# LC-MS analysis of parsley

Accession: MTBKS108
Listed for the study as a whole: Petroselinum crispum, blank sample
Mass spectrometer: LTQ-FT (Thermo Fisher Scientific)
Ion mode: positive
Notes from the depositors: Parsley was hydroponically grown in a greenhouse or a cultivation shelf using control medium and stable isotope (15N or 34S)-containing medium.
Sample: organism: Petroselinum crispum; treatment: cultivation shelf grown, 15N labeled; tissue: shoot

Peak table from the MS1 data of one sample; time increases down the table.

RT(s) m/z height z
1755 312.1287 2.5e5 1
1755 606.2237 2.3e5 1
1784 729.3531 2.5e5 1
1784 382.2068 1.3e5 1
1840 339.0919 1.6e5 -
1845 825.3223 2.9e5 1
1845 430.1916 2.0e5 1
1859 314.1807 2.8e5 1
1859 342.2120 1.6e5 -
1865 825.3225 2.3e5 -
1870 446.2228 1.8e5 1
1932 364.1964 2.0e5 1
1932 715.3146 1.6e5 1
1932 392.2276 1.4e5 1
1932 693.3324 1.4e5 1
1973 617.2283 5.3e5 1
1973 634.2548 2.9e5 1
1973 326.1444 2.4e5 1
2000 450.1967 2.1e5 1
2021 657.2642 3.5e5 1
2025 689.3270 1.6e5 1
2029 483.2433 2.0e5 1
2038 464.1761 2.6e5 1
2040 613.1756 8.2e5 1
2042 595.1654 3.3e5 1
2053 339.0921 1.3e5 1
2055 832.3446 1.3e5 1
2059 625.1761 3.1e5 1
2064 754.3697 8.0e5 1
2064 386.2018 6.0e5 1
2064 501.2177 2.4e5 1
2064 633.2600 1.4e5 1
2098 649.2911 2.2e5 1
2102 611.1606 1.4e5 1
2126 597.1810 1.8e5 1
2154 545.2486 3.2e5 1
2154 463.1234 1.5e5 1
2156 489.2014 2.5e5 1
2169 611.1599 1.5e6 1
2173 344.1340 2.5e5 1
2178 485.2220 2.6e6 1
2181 817.2183 5.0e5 1
2190 489.1863 3.0e5 1
2195 641.1698 2.2e6 1
2206 355.1024 1.7e5 1
2210 595.1645 2.8e6 1
2215 787.2054 3.0e6 1
2224 757.1978 2.0e5 1
2240 420.1861 7.1e5 1
2240 822.3386 6.2e5 1
2247 759.2661 4.6e5 1
2249 801.2245 2.3e5 1
2254 357.1132 4.5e5 1
2257 697.1590 4.7e6 1
2262 519.2437 4.6e5 1
2262 387.2015 1.5e5 1
2265 831.2329 1.4e6 1
2265 441.2330 3.8e5 1
2265 727.2085 1.7e5 1
2285 727.1694 9.4e6 1
2285 1453.3413 1.7e5 1
2290 521.2018 4.2e5 1
2292 771.2127 1.0e6 1
2300 309.1908 1.8e5 1
2300 458.2597 1.4e5 1
2302 441.2326 1.4e6 1
2313 801.2211 1.2e7 1
2318 333.1909 1.9e5 1
2320 463.1401 1.5e5 1
2326 771.2126 8.9e5 1
2326 430.2283 1.5e5 1
2332 697.1599 1.8e6 1
2332 535.1085 1.5e5 1
2338 387.2008 2.5e6 1
2338 773.3959 3.5e5 1
2338 432.2593 1.5e5 1
2350 727.1709 5.8e5 1
2352 499.2384 4.3e5 1
2373 389.2168 3.0e5 1
2381 571.2232 2.6e5 1
2381 482.2596 1.6e5 1
2381 465.2330 1.4e5 1
2390 453.1880 1.0e6 1
2393 499.2382 5.4e5 1
2411 389.2168 3.4e5 1
2413 783.1593 1.8e6 1
2415 363.1648 4.2e5 1
2424 629.2650 3.0e5 1
2426 813.2080 3.6e5 1
2431 413.1077 5.3e5 1
2431 430.1343 1.5e5 1
2433 340.1602 1.7e5 1
2435 813.1713 7.8e5 1
2438 645.2599 6.0e5 1
2438 662.2866 1.4e5 -
2440 499.2385 2.0e5 1
2448 497.1782 2.0e5 1
2453 434.2019 1.7e5 1
2459 455.2486 2.2e5 1
2461 474.2544 2.2e5 1
